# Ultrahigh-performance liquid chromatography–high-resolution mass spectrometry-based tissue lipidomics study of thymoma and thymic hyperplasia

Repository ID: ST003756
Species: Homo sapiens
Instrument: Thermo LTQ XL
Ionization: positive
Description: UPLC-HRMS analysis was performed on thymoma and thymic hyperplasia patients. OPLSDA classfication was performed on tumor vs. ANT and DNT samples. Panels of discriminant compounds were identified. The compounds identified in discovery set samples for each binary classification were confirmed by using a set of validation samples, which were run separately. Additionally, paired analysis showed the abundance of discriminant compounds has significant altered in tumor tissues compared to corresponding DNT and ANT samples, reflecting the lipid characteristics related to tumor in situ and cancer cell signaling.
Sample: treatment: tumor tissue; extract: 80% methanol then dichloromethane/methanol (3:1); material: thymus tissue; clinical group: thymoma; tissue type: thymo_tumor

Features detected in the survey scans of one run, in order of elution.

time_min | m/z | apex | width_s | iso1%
4.80 | 429.396 | 1.9e4 | 16 | 16
4.80 | 429.416 | 1.5e4 | 10 | 27
4.81 | 384.336 | 2.3e4 | 21 | -
4.83 | 214.090 | 1.2e4 | 29 | -
4.86 | 812.523 | 1.4e4 | 9 | 57
4.90 | 427.389 | 1.3e4 | 82 | -
4.91 | 764.543 | 2.8e4 | 9 | 36
4.91 | 142.026 | 1.7e4 | 5 | -
4.91 | 198.124 | 1.2e4 | 6 | -
4.95 | 762.506 | 1.2e4 | 14 | -
4.95 | 338.331 | 1.2e4 | 15 | -
4.96 | 768.690 | 1.6e4 | 23 | -
4.96 | 831.601 | 1.4e4 | 17 | -
5.01 | 384.361 | 1.3e4 | 7 | -
5.03 | 1170.748 | 7.3e4 | 5 | 65
5.03 | 386.354 | 4.7e4 | 65 | -
5.03 | 128.194 | 4.3e4 | 5 | -
5.03 | 675.676 | 3.9e4 | 22 | 39
5.03 | 767.687 | 3.8e4 | 23 | -
5.03 | 726.529 | 2.3e4 | 5 | 40
5.03 | 128.305 | 1.9e4 | 4 | -
5.03 | 780.581 | 1.7e4 | 6 | -
5.03 | 926.574 | 1.1e4 | 16 | 68
5.04 | 698.500 | 9.5e4 | 6 | 36
5.04 | 384.365 | 1.2e4 | 9 | -
5.06 | 429.373 | 2.3e4 | 16 | 21
5.06 | 198.122 | 1.6e4 | 7 | -
5.08 | 115.123 | 1.3e4 | 5 | -
5.09 | 734.569 | 3.1e4 | 8 | 33
5.09 | 742.538 | 3.1e4 | 8 | 46
5.09 | 840.589 | 3.0e4 | 8 | 54
5.09 | 774.564 | 1.8e4 | 11 | 36
5.09 | 830.534 | 1.4e4 | 20 | -
5.11 | 880.583 | 2.7e4 | 8 | 60
5.11 | 798.564 | 1.2e4 | 7 | -
5.12 | 198.124 | 2.3e4 | 6 | -
5.12 | 412.378 | 2.2e4 | 70 | 29
5.12 | 672.540 | 2.0e4 | 6 | 40
5.12 | 752.580 | 1.9e4 | 8 | 46
5.12 | 781.594 | 1.8e4 | 8 | -
